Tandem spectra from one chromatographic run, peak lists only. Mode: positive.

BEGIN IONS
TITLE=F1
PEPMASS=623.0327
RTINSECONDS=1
540.007 100
623.032 88
477.991 37
558.016 35
393.970 22
475.992 22
455.988 21
413.978 15
415.971 14
331.954 13
541.008 13
351.963 10
457.987 8
289.944 7
END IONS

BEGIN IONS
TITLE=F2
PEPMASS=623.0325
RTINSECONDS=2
540.006 100
623.032 85
477.988 37
558.018 32
393.970 25
475.991 24
455.988 20
413.976 16
331.954 14
415.973 13
541.012 12
351.961 8
289.942 8
457.982 6
END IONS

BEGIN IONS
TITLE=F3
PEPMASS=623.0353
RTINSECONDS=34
623.031 100
540.008 99
477.989 43
558.019 33
393.970 25
455.986 22
415.973 20
475.992 19
331.954 16
413.977 15
541.010 13
289.941 10
351.962 9
457.978 8
END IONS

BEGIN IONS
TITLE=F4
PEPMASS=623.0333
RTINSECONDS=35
540.008 100
623.035 79
477.987 34
558.018 31
455.987 24
475.993 23
393.967 19
413.972 14
331.956 13
541.010 13
415.971 11
289.944 10
351.961 9
291.943 7
END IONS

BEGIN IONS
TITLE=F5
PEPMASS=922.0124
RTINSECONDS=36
922.012 100
789.973 5
250.072 4
296.071 4
313.013 4
677.983 3
284.045 3
318.030 3
367.101 3
260.079 3
216.116 3
307.001 3
END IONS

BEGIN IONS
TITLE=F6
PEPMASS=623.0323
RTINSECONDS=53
540.006 100
623.030 79
477.989 40
558.018 29
475.997 25
393.969 22
455.988 20
415.974 17
413.976 14
331.951 13
541.004 11
351.962 10
289.944 8
353.954 6
END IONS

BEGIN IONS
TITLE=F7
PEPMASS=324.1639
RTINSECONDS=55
186.076 100
204.085 71
126.058 24
264.106 23
291.098 22
246.096 22
247.112 18
168.054 16
187.088 15
188.094 14
151.044 14
251.045 13
123.042 13
100.037 12
END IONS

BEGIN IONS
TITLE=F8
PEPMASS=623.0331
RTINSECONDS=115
540.005 100
623.035 89
477.992 37
558.017 35
475.992 23
393.970 23
455.987 21
413.977 14
331.953 13
541.008 13
415.969 11
351.960 9
457.980 7
289.944 7
END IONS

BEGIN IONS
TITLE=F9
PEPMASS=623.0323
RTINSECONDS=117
540.006 100
623.031 83
477.988 39
558.017 26
475.994 22
393.969 21
455.986 17
413.975 15
415.974 14
541.006 11
351.961 10
331.953 9
289.944 8
457.986 7
END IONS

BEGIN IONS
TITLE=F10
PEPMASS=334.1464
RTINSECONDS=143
273.123 100
255.112 40
315.130 27
274.115 26
227.116 17
245.134 16
228.101 15
228.127 10
214.107 10
210.077 8
256.092 8
200.107 8
186.114 7
199.125 7
END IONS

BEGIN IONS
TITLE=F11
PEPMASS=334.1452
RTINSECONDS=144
273.122 100
227.120 36
255.113 34
274.125 25
315.137 21
315.118 20
227.087 18
245.127 18
228.096 15
256.115 14
226.086 12
214.108 10
228.132 9
110.066 9
END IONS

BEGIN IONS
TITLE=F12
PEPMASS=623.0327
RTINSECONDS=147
540.006 100
623.033 82
477.991 37
558.018 27
393.970 23
475.993 22
455.988 21
415.970 14
331.954 14
413.975 12
351.961 10
541.007 10
457.983 8
289.943 7
END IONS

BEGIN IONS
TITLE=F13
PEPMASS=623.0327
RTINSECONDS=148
623.032 100
540.007 97
477.990 40
558.016 33
393.969 23
475.998 22
455.986 20
415.974 14
413.977 13
541.007 13
331.958 10
457.989 7
289.942 7
351.960 7
END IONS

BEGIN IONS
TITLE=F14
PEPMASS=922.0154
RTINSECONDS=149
922.012 100
301.075 15
789.996 3
677.977 3
302.066 2
303.074 2
221.052 2
221.024 1
297.065 1
790.983 1
303.040 1
592.893 1
END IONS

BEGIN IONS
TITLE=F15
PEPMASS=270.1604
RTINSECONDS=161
270.156 100
268.141 53
227.104 12
253.129 10
228.110 8
229.117 7
213.112 7
167.001 6
241.125 6
240.107 6
254.136 5
199.121 5
213.072 5
226.100 5
END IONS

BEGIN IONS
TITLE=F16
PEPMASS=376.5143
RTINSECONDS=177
347.122 100
301.113 30
287.101 27
182.085 24
286.100 22
268.102 19
226.086 18
259.108 14
241.101 14
319.137 13
329.118 11
166.082 10
347.068 10
269.094 10
END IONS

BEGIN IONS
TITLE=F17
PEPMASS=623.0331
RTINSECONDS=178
540.007 100
623.032 84
477.989 39
558.015 35
475.993 22
393.969 20
455.989 19
413.978 14
415.973 13
331.951 11
541.011 10
351.960 8
457.982 7
289.942 7
END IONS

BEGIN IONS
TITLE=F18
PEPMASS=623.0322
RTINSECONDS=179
540.006 100
623.031 81
477.990 36
558.014 31
393.970 23
475.994 23
455.986 21
413.976 14
415.973 14
331.952 13
541.009 11
351.959 9
289.943 7
457.981 6
END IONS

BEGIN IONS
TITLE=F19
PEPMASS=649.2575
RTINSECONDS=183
631.241 100
632.249 48
613.227 26
649.257 21
335.151 19
166.093 12
285.128 12
273.120 10
169.132 10
635.227 10
313.121 10
632.156 9
633.234 9
321.170 9
END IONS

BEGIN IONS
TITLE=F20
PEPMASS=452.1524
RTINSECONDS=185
255.113 100
297.124 40
256.118 21
227.119 20
240.089 20
269.116 15
315.133 14
270.125 13
212.110 12
297.091 12
243.103 11
228.123 8
227.094 8
285.110 7
END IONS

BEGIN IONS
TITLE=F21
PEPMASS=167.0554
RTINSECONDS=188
151.023 100
133.015 48
132.964 34
139.126 34
149.049 26
130.018 24
121.083 23
139.021 20
END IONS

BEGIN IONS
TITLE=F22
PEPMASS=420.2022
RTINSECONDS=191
247.169 100
187.149 57
248.171 17
219.176 17
191.106 15
145.099 13
188.152 13
131.088 13
177.096 11
321.150 11
201.161 10
146.984 9
117.072 9
229.161 9
END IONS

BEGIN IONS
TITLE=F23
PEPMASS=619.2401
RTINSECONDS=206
255.112 100
301.117 71
540.005 63
477.989 24
256.114 22
558.015 17
302.118 15
393.970 14
283.106 13
475.988 13
455.985 10
415.971 10
413.971 7
331.955 7
END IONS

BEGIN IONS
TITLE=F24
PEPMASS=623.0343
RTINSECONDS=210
540.004 100
623.034 94
477.990 37
558.015 35
393.970 26
475.992 24
455.985 22
413.979 19
415.970 17
331.952 13
541.006 11
457.985 8
351.957 8
289.944 8
END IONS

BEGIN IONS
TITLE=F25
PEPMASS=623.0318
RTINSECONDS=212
540.007 100
623.031 88
477.992 39
558.019 33
393.970 25
475.994 21
455.983 20
415.973 16
413.974 15
541.011 13
331.950 13
351.957 8
289.943 8
287.947 6
END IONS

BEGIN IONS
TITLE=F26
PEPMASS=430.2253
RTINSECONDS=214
275.198 100
183.105 23
367.115 23
117.071 22
119.082 18
145.105 18
352.078 18
257.193 18
333.123 16
159.116 16
231.163 16
229.197 15
385.113 14
147.115 14
END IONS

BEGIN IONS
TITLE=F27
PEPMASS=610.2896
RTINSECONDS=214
275.201 100
214.072 62
232.082 31
276.207 20
229.200 9
257.186 9
275.143 8
166.093 8
249.189 7
166.052 7
186.080 7
233.085 7
168.060 7
215.072 7
END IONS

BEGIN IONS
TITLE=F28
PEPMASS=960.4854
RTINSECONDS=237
496.273 100
478.259 98
514.280 44
460.252 38
335.238 37
497.272 35
462.265 29
479.269 21
480.273 20
353.246 17
515.292 16
461.244 13
336.238 13
498.281 11
END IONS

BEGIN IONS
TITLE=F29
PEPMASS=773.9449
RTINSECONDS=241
462.265 100
480.276 43
498.287 29
463.269 29
337.251 15
481.280 13
516.296 11
499.288 9
464.266 9
338.256 4
482.278 4
517.300 3
319.241 3
500.286 2
END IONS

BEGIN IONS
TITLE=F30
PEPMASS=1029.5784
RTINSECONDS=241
462.266 100
480.276 51
498.286 36
463.269 26
516.297 14
481.279 13
337.251 11
499.290 9
464.267 6
517.300 4
482.278 3
338.254 3
500.288 2
END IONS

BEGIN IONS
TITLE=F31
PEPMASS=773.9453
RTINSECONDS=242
462.266 100
480.276 43
463.269 30
498.287 29
337.251 16
481.280 13
516.297 11
464.266 9
499.290 8
482.277 4
338.254 4
517.301 3
500.290 3
319.240 3
END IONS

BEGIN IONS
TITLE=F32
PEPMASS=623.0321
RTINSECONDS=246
623.033 100
540.005 95
477.989 41
558.017 32
475.992 25
393.970 23
455.987 19
415.973 16
413.975 13
541.008 11
331.954 11
351.959 8
289.942 8
457.984 6
END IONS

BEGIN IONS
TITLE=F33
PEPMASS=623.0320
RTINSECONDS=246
540.007 100
623.031 90
477.990 37
558.017 29
475.993 20
455.989 20
393.970 20
415.974 14
413.975 13
541.010 12
331.953 10
351.961 7
289.944 6
457.981 5
END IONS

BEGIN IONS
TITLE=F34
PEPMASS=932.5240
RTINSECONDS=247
462.266 100
480.278 28
463.268 27
337.252 18
498.287 13
481.279 10
464.271 9
338.256 5
516.300 4
499.294 4
319.242 3
227.146 2
126.021 2
208.062 2
END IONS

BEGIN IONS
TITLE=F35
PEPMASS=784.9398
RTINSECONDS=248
538.280 100
462.266 97
480.277 43
539.284 28
463.270 27
520.272 22
498.288 21
337.251 15
184.072 14
481.285 13
464.263 11
540.277 11
502.260 9
521.272 8
END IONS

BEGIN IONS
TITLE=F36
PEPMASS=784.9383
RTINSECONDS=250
538.281 100
462.265 98
480.277 44
539.285 31
463.271 29
520.270 24
498.285 24
337.253 20
184.074 17
481.275 13
413.266 11
540.278 10
516.298 9
502.260 9
END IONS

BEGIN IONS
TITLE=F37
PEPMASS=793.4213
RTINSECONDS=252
462.266 100
275.101 57
480.277 38
463.268 31
538.278 24
337.251 22
498.287 18
500.211 14
276.105 13
464.262 10
481.278 9
516.298 6
539.277 6
499.277 6
END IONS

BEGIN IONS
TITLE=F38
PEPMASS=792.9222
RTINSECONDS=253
462.266 100
480.278 44
275.100 35
463.269 30
538.279 22
337.251 19
498.290 18
481.281 16
500.217 13
276.101 10
464.269 9
520.273 8
338.259 7
516.296 7
END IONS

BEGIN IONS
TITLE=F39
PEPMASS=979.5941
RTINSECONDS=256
462.265 100
446.290 37
480.275 36
463.269 31
464.296 21
498.287 19
428.277 18
337.252 17
481.279 12
447.293 11
335.237 10
410.266 9
516.297 7
465.303 6
END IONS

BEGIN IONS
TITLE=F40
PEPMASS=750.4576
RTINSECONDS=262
464.281 100
465.285 30
482.292 12
466.284 9
483.296 4
339.266 3
467.285 2
500.302 2
END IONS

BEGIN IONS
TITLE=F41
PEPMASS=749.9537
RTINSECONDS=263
464.281 100
465.284 28
482.292 12
466.283 9
483.295 4
339.268 3
500.305 2
201.163 2
END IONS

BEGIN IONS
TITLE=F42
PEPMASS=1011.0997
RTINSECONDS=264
464.282 100
522.286 68
482.293 41
465.285 32
523.288 19
500.303 18
480.276 13
462.266 12
498.287 12
483.297 11
466.279 9
999.601 9
516.301 7
504.274 7
END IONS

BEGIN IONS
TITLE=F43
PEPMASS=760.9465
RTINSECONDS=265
464.281 100
522.288 58
465.286 31
504.271 22
486.264 18
482.290 16
523.291 15
184.072 12
466.282 8
462.268 7
487.265 6
505.274 5
483.294 4
524.264 4
END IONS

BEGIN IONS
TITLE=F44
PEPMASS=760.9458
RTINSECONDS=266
464.281 100
522.286 57
465.286 33
486.264 24
504.276 22
523.289 16
482.291 15
184.074 14
505.282 8
466.283 8
462.264 7
487.265 7
524.281 6
483.294 4
END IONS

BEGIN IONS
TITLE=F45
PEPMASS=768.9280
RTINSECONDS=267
464.280 100
465.285 35
466.286 11
522.287 10
502.231 9
482.292 8
339.269 5
208.062 4
486.260 4
504.270 3
215.181 3
464.144 3
483.288 3
354.175 3
END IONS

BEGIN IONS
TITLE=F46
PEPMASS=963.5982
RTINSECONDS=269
464.285 100
428.278 82
410.267 48
335.235 36
446.289 31
465.289 30
429.281 25
411.270 14
336.239 10
482.291 10
447.291 9
466.286 7
353.246 5
328.190 4
END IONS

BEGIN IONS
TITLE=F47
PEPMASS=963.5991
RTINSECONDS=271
464.286 100
428.278 85
410.268 55
335.235 38
446.288 31
465.287 27
429.281 24
411.270 16
336.240 11
447.292 8
482.291 8
466.287 7
353.245 5
328.190 5
END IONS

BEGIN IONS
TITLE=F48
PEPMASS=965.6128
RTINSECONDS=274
412.283 100
430.293 76
466.314 35
413.286 29
448.303 28
431.296 21
464.281 20
337.251 18
467.318 10
449.306 8
465.284 6
338.255 4
414.289 4
319.241 4
END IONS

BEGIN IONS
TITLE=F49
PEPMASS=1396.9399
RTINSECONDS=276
466.316 100
430.296 40
448.302 30
467.315 23
931.625 15
412.281 13
449.302 10
431.303 9
932.632 8
464.291 6
500.305 5
467.262 5
468.319 5
413.292 4
END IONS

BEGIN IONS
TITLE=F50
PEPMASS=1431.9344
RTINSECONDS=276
466.317 100
965.620 45
467.320 30
966.608 22
430.288 20
448.302 18
464.279 11
999.592 10
482.288 9
966.540 8
931.640 8
412.282 8
468.315 8
500.302 8
END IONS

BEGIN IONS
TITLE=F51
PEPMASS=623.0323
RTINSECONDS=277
623.031 100
540.005 93
477.990 38
558.017 32
475.995 23
393.970 22
455.988 17
413.977 15
415.973 14
541.009 13
331.954 11
351.960 10
289.943 7
457.983 6
END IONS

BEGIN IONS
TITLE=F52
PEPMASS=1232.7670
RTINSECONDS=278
466.316 100
464.282 83
482.294 62
500.304 58
999.603 46
430.295 33
965.617 32
448.305 29
1000.599 28
465.285 25
467.319 24
483.293 22
966.624 17
501.307 16
END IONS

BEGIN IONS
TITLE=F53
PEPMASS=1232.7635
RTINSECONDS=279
466.316 100
500.303 68
464.283 66
999.603 51
482.290 50
430.294 34
965.621 33
448.305 31
467.317 30
1000.609 22
465.284 22
483.295 19
966.620 18
412.280 15
END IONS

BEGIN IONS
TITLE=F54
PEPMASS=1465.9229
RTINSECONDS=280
466.314 100
965.617 47
500.303 37
966.622 29
464.281 28
467.320 28
448.304 26
430.298 26
482.295 23
999.607 21
412.282 13
967.620 12
465.284 11
1000.591 11
END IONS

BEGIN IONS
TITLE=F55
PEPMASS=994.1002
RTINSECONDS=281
464.283 100
482.293 35
500.304 27
522.285 18
466.315 13
430.298 10
465.287 7
488.296 7
448.304 7
412.282 7
523.289 6
467.319 4
483.297 3
464.172 3
END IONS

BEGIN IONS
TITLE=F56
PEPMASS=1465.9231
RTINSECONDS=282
466.316 100
965.619 94
500.304 56
966.620 51
467.318 31
999.608 29
482.294 22
448.306 22
967.614 21
430.294 19
501.308 17
1000.606 17
464.280 14
1001.626 10
END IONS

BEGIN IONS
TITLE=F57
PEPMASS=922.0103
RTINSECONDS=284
922.011 100
464.282 11
412.285 6
430.289 6
414.302 5
790.013 5
465.295 4
413.285 4
337.257 4
466.306 3
464.228 2
415.294 2
448.299 2
431.297 2
END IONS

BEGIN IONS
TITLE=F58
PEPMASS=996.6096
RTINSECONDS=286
464.281 100
465.285 25
482.292 15
500.303 11
466.283 6
285.257 5
483.296 4
339.268 4
501.303 3
END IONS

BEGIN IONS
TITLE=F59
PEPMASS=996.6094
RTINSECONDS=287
464.281 100
465.285 22
482.292 16
500.302 11
466.283 5
339.267 4
483.296 4
501.307 3
END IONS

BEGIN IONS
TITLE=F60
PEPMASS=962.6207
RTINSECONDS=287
412.283 100
464.281 68
430.294 68
448.305 23
413.288 22
466.312 21
337.252 20
465.287 14
431.298 13
482.291 8
500.304 7
449.309 7
428.279 7
467.318 5
END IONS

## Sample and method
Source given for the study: animalia
Mass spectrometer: maXis
Preparation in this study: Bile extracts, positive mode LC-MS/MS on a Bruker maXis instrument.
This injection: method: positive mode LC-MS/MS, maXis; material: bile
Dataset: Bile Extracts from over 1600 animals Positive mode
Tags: Bile Acids, Animals, Bile Salts
Repository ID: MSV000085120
